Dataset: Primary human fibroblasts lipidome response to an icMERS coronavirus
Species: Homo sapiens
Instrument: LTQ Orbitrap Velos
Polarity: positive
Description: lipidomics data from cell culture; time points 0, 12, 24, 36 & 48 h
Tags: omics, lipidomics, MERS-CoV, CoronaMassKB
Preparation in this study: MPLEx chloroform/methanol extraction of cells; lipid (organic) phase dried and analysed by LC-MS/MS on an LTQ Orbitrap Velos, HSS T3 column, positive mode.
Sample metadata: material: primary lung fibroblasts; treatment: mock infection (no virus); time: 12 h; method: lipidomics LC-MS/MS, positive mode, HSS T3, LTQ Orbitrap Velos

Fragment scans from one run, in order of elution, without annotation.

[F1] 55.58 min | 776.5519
(758.700 260)
(757.699 46)
(733.631 257)
(635.655 514)
(591.654 292)
(392.356 609)
(391.349 999)
(390.357 708)
(387.371 221)
(386.346 330)
(385.365 217)

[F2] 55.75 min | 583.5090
(565.739 194)
(527.462 999)
(491.663 61)
(471.426 78)
(285.312 59)
(279.282 413)
(269.272 110)

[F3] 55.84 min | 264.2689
(247.250 78)
(246.205 62)
(205.212 94)
(137.149 44)
(135.155 160)
(133.072 999)
(132.153 798)
(109.072 42)
(107.120 45)
(95.113 89)
(93.085 82)
(82.030 303)
(67.084 44)

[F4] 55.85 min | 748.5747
(730.735 47)
(705.606 163)
(704.622 211)
(624.716 78)
(385.335 76)
(364.339 183)
(186.027 79)
(185.010 247)
(184.032 999)

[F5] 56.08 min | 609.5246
(592.562 131)
(591.658 742)
(590.958 95)
(573.730 82)
(553.611 89)
(551.609 193)
(535.650 110)
(355.125 236)
(305.319 699)
(287.321 205)
(285.253 219)
(281.250 79)
(279.274 999)
(269.314 181)
(213.157 79)
(203.171 111)
(201.159 108)
(175.107 117)

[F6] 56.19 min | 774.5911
(731.627 221)
(730.644 503)
(650.662 89)
(633.659 44)
(632.665 80)
(390.391 71)
(186.051 44)
(185.022 221)
(184.058 999)

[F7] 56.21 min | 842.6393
(784.710 113)
(783.680 205)
(657.706 999)
(655.723 42)
(183.993 47)

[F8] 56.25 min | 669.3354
(652.288 938)
(651.179 71)
(340.044 353)
(295.305 999)
(277.295 120)

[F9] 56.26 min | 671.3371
(654.433 999)
(653.803 258)
(652.917 131)
(342.050 214)
(341.138 121)
(340.108 130)
(297.310 298)
(296.325 346)
(295.337 689)
(277.307 87)

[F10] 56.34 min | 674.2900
(657.571 179)
(656.705 342)
(655.649 253)
(627.479 56)
(392.334 51)
(373.366 41)
(364.364 999)
(345.256 69)
(336.319 58)
(296.314 70)

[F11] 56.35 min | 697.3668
(680.668 117)
(679.682 119)
(678.839 170)
(654.954 41)
(653.872 124)
(639.492 61)
(638.656 41)
(599.616 999)
(577.682 97)
(573.543 211)
(572.615 346)
(523.501 57)
(311.379 128)
(269.267 44)

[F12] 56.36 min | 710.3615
(692.831 150)
(691.703 69)
(667.606 65)
(665.646 55)
(654.675 69)
(649.675 49)
(611.624 48)
(586.587 999)
(585.596 880)
(563.686 80)
(548.753 44)
(530.685 80)
(350.284 127)
(311.389 58)
(264.231 101)
(186.073 56)
(185.035 54)
(183.940 118)

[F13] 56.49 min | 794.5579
(735.593 207)
(653.666 999)
(652.698 205)
(614.718 97)
(611.647 45)
(264.264 66)
(184.017 206)

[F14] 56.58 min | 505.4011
(472.689 290)
(424.749 352)
(359.023 322)
(332.826 295)
(265.966 281)
(155.098 341)
(146.970 337)
(137.132 584)
(123.117 806)
(117.127 289)
(112.856 273)
(111.116 445)
(109.101 999)
(103.898 259)
(97.101 554)
(96.059 302)
(95.931 283)
(95.085 634)

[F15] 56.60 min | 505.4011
(497.077 52)
(496.453 50)
(488.480 174)
(487.521 999)
(486.549 64)
(469.576 83)
(449.506 99)
(447.354 130)
(445.453 74)
(439.386 83)
(435.535 55)
(421.340 84)
(417.389 52)
(323.299 71)
(283.042 56)
(281.166 67)
(193.179 75)
(183.152 53)

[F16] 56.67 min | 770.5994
(711.610 59)
(710.633 112)
(186.002 54)
(185.010 211)
(184.004 999)

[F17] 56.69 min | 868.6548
(810.751 941)
(809.673 128)
(808.629 172)
(727.657 71)
(683.661 999)
(490.483 62)
(184.078 47)

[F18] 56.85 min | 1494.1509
(1435.260 61)
(943.790 59)
(917.729 54)
(774.720 136)
(760.717 999)
(748.721 135)
(734.707 906)

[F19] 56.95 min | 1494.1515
(1437.306 89)
(944.853 47)
(918.825 56)
(776.756 72)
(775.769 175)
(774.751 90)
(762.742 493)
(761.781 999)
(760.808 677)
(750.757 58)
(749.765 142)
(748.755 75)
(736.741 453)
(735.756 962)
(734.769 653)

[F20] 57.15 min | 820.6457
(762.729 57)
(761.653 195)
(679.796 583)
(637.701 52)
(184.032 999)

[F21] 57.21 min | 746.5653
(605.606 999)
(604.706 235)
(603.623 96)
(184.973 42)
(183.973 941)

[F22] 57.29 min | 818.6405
(775.646 42)
(760.673 999)
(759.621 242)
(758.702 65)
(677.638 172)
(633.628 121)
(183.986 466)

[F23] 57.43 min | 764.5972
(187.082 90)
(186.078 421)
(185.077 411)
(184.074 999)

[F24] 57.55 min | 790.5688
(747.550 674)
(731.587 259)
(667.631 54)
(649.576 776)
(605.620 999)
(185.976 217)
(184.970 314)
(183.971 854)

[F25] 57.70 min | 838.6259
(820.847 49)
(791.642 140)
(779.760 161)
(779.097 41)
(761.758 60)
(756.586 97)
(653.754 447)
(262.111 61)
(186.072 102)
(185.004 203)
(184.010 999)

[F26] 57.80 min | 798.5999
(755.622 114)
(739.631 567)
(657.708 58)
(184.018 999)

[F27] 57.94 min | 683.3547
(666.497 636)
(665.878 237)
(664.886 116)
(340.077 357)
(309.289 999)

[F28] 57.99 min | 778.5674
(760.673 336)
(759.690 157)
(394.327 401)
(393.347 999)
(392.361 784)
(390.333 504)
(389.357 181)
(387.325 171)
(386.336 324)
(385.321 218)

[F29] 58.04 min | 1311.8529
(1293.836 999)
(1276.200 170)
(1149.889 147)
(1091.011 254)
(1090.392 176)
(971.675 119)
(890.762 202)
(789.211 186)
(787.085 118)
(783.758 144)
(772.838 184)
(768.599 191)
(761.851 165)
(760.680 512)
(732.562 197)
(708.739 157)
(604.694 211)
(565.038 208)

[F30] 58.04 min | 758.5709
(294.316 390)
(184.074 999)

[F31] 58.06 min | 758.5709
(699.625 89)
(698.633 250)
(617.698 939)
(603.654 44)
(294.343 429)
(184.042 999)

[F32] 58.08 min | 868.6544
(685.418 369)
(683.597 84)
(504.346 151)
(184.074 999)
(146.982 53)

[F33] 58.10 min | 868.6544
(850.945 69)
(810.733 999)
(809.768 195)
(808.771 167)
(783.817 56)
(727.720 76)
(686.491 43)
(685.542 144)
(683.712 998)
(586.357 46)
(504.533 82)
(184.078 49)

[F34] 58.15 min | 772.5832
(631.694 999)
(630.724 324)
(629.672 92)
(184.037 305)

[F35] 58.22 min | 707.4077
(690.426 402)
(689.415 87)
(351.364 999)
(333.375 243)
(322.102 333)
(184.020 381)

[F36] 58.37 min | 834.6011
(791.518 46)
(776.625 112)
(775.656 999)
(774.700 259)
(693.692 91)
(651.726 201)
(650.622 55)
(183.998 742)

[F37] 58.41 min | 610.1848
(418.996 71)
(415.038 101)
(400.986 165)
(355.071 999)
(344.977 58)
(299.062 186)
(285.010 323)
(281.052 199)
(267.000 95)
(239.095 129)
(221.085 326)
(149.045 186)

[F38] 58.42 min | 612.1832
(417.036 126)
(402.984 155)
(357.069 999)
(356.072 454)
(355.071 653)
(301.060 113)
(299.062 144)
(287.007 178)
(286.010 99)
(285.010 246)
(283.049 121)
(282.052 78)
(281.052 161)
(239.095 144)
(223.081 124)
(222.085 95)
(221.085 336)
(149.045 239)

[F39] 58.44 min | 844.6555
(826.989 76)
(801.794 62)
(786.731 723)
(785.661 238)
(784.740 49)
(721.609 71)
(703.822 83)
(659.717 999)
(183.994 258)

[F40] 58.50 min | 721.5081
(704.843 205)
(703.846 191)
(663.538 68)
(661.600 108)
(628.486 61)
(623.575 85)
(606.706 86)
(597.788 88)
(580.604 487)
(579.585 146)
(575.588 42)
(524.302 100)
(184.999 115)
(183.990 999)

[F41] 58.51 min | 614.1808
(597.314 45)
(581.166 94)
(373.109 50)
(359.092 627)
(358.082 470)
(357.091 999)
(356.114 252)
(355.099 190)

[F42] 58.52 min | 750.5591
(707.501 65)
(441.237 55)
(387.291 50)
(186.078 78)
(185.077 201)
(184.074 999)
(164.008 104)
(146.982 94)
(120.966 115)

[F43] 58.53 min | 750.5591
(732.769 106)
(707.607 999)
(663.646 198)
(626.651 385)
(625.653 585)
(609.630 127)
(603.674 41)
(587.806 40)
(412.386 82)
(392.355 208)
(390.327 334)
(387.333 187)
(364.327 374)
(361.325 94)
(359.301 56)
(185.019 166)
(184.055 702)

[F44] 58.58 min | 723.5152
(664.630 520)
(663.593 212)
(608.612 101)
(599.643 999)
(577.661 101)

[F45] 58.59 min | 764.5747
(387.290 55)
(264.269 157)
(186.078 72)
(185.077 72)
(184.074 211)
(102.128 999)

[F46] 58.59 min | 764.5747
(746.709 154)
(665.576 81)
(664.607 84)
(663.622 59)
(623.632 58)
(602.742 178)
(586.751 90)
(584.639 599)
(579.690 108)
(387.342 353)
(378.309 999)
(264.266 368)
(187.029 41)
(186.008 205)
(185.003 264)
(183.993 653)

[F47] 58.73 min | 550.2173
(369.123 123)
(355.071 54)
(299.063 126)
(295.104 167)
(283.283 189)
(282.280 187)
(281.052 129)
(266.276 71)
(265.272 999)
(264.269 956)
(253.273 115)
(252.269 121)
(239.096 207)
(225.044 239)
(221.085 533)
(149.045 187)
(109.101 47)
(95.085 58)

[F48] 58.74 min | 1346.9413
(1330.226 125)
(1185.055 214)
(1145.338 63)
(1144.055 999)
(1068.382 350)
(983.039 543)
(981.975 91)
(980.802 247)
(863.619 135)
(856.472 78)
(815.696 276)
(762.867 367)
(760.408 41)
(734.963 84)
(685.599 48)
(676.215 94)
(656.900 285)
(638.910 242)

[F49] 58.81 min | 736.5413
(295.319 130)
(294.316 117)
(186.078 99)
(185.077 227)
(184.074 999)

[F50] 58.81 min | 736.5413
(663.600 406)
(607.595 48)
(295.367 224)
(294.353 263)
(186.045 70)
(185.058 248)
(184.056 999)

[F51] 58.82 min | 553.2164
(497.273 999)
(496.270 565)
(495.262 44)
(441.211 433)
(440.207 356)
(439.203 65)
(385.147 69)
(384.144 72)
(239.095 43)
(227.040 52)
(225.044 55)
(223.081 71)
(222.085 93)
(221.085 81)
(149.045 62)

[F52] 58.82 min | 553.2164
(536.247 427)
(535.267 75)
(497.363 905)
(496.387 999)
(495.406 141)
(446.323 81)
(372.198 91)
(371.266 61)
(370.203 50)
(298.144 42)
(223.111 55)
(222.081 63)
(221.088 61)

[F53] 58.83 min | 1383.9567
(1342.058 45)
(1340.691 40)
(1324.287 49)
(1229.950 43)
(1183.964 74)
(1183.066 316)
(1022.508 71)
(1021.898 176)
(1020.944 999)
(760.678 47)

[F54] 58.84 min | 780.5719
(639.576 106)
(597.483 98)
(394.300 63)
(393.297 118)
(392.295 73)
(389.297 525)
(388.293 713)
(387.290 358)
(184.074 999)
(146.982 70)
(95.086 42)

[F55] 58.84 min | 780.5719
(762.729 271)
(761.735 134)
(721.638 125)
(639.708 671)
(638.750 87)
(419.393 62)
(394.385 469)
(393.370 999)
(392.387 873)
(391.369 79)
(390.330 66)
(389.338 245)
(388.369 444)
(387.343 231)
(365.360 56)
(364.263 65)
(184.064 52)

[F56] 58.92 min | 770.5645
(629.551 351)
(341.306 199)
(184.074 999)

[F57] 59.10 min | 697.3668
(680.290 646)
(340.039 315)
(323.348 999)
(305.318 192)

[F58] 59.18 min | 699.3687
(682.222 999)
(680.673 76)
(342.051 146)
(341.082 103)
(340.071 141)
(325.356 468)
(324.330 266)
(323.295 804)
(306.314 46)
(305.346 160)

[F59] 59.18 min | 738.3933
(695.503 151)
(692.702 40)
(679.483 49)
(592.536 66)
(441.242 78)
(361.275 97)
(295.317 53)
(293.284 72)
(264.268 42)
(187.081 89)
(186.078 341)
(185.077 341)
(184.074 999)
(164.009 159)
(146.982 205)
(120.966 75)
(95.085 60)

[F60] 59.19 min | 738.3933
(721.784 98)
(720.634 320)
(718.112 43)
(695.671 761)
(681.704 56)
(679.558 303)
(663.659 124)
(614.746 306)
(613.852 194)
(597.717 122)
(592.721 40)
(482.545 65)
(400.438 52)
(378.346 999)
(361.324 214)
(186.082 124)
(185.125 77)
(184.128 290)

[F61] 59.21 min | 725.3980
(707.730 222)
(706.806 99)
(682.607 363)
(681.597 905)
(666.625 733)
(627.698 233)
(605.635 67)
(601.640 300)
(600.651 999)
(599.719 67)
(583.635 50)
(578.750 79)
(386.194 114)
(365.347 284)
(364.327 605)
(362.366 109)
(361.417 123)

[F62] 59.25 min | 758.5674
(699.554 52)
(698.570 160)
(617.666 225)
(429.104 40)
(184.006 999)

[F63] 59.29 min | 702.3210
(702.321 574)
(364.261 126)
(339.289 999)
(313.274 142)
(311.258 125)
(266.285 59)
(184.074 44)

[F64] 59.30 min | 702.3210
(684.615 244)
(392.351 178)
(390.431 119)
(364.333 999)
(339.337 273)

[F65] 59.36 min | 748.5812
(607.646 999)
(606.843 250)
(605.712 100)
(183.995 333)

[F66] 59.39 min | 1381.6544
(1366.868 189)
(1179.634 170)
(1178.926 456)
(1177.922 999)
(1016.890 659)
(1015.907 538)
(1014.716 66)
(897.007 76)
(815.586 127)
(813.760 315)
(812.813 109)
(803.616 124)
(797.655 78)
(782.917 123)
(730.331 68)
(640.702 73)
(632.514 150)
(398.047 59)

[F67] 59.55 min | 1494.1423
(774.853 91)
(761.853 47)
(760.723 381)
(748.687 359)
(747.664 491)
(746.730 326)
(745.982 57)
(734.663 363)
(733.855 56)
(607.683 469)
(606.641 999)
(605.645 750)

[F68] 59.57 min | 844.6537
(827.229 67)
(826.312 54)
(801.793 86)
(786.770 418)
(785.822 287)
(784.810 122)
(721.733 60)
(703.851 165)
(659.760 999)
(605.740 48)
(184.016 178)

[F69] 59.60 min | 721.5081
(580.539 124)
(371.047 999)
(186.078 62)
(185.077 146)
(184.074 744)

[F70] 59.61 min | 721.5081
(580.645 475)
(579.594 51)
(371.064 999)
(185.024 44)
(183.997 228)

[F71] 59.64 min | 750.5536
(732.679 51)
(707.663 111)
(626.643 203)
(625.649 74)
(609.686 999)
(608.704 230)
(607.638 364)
(606.670 62)
(392.453 52)
(390.296 138)
(387.330 78)
(364.322 130)
(184.973 192)
(184.015 639)

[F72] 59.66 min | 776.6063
(758.674 55)
(733.632 141)
(732.615 44)
(652.720 47)
(635.704 41)
(392.343 296)
(385.280 101)
(185.973 77)
(184.971 239)
(183.964 999)

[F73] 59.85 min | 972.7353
(954.876 999)
(790.780 43)
(648.738 121)
(630.751 743)
(612.838 55)

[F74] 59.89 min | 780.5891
(762.688 72)
(721.573 51)
(639.657 999)
(599.699 50)
(394.316 110)
(393.326 245)
(392.352 191)
(390.384 68)
(389.320 58)
(388.327 85)
(387.301 48)
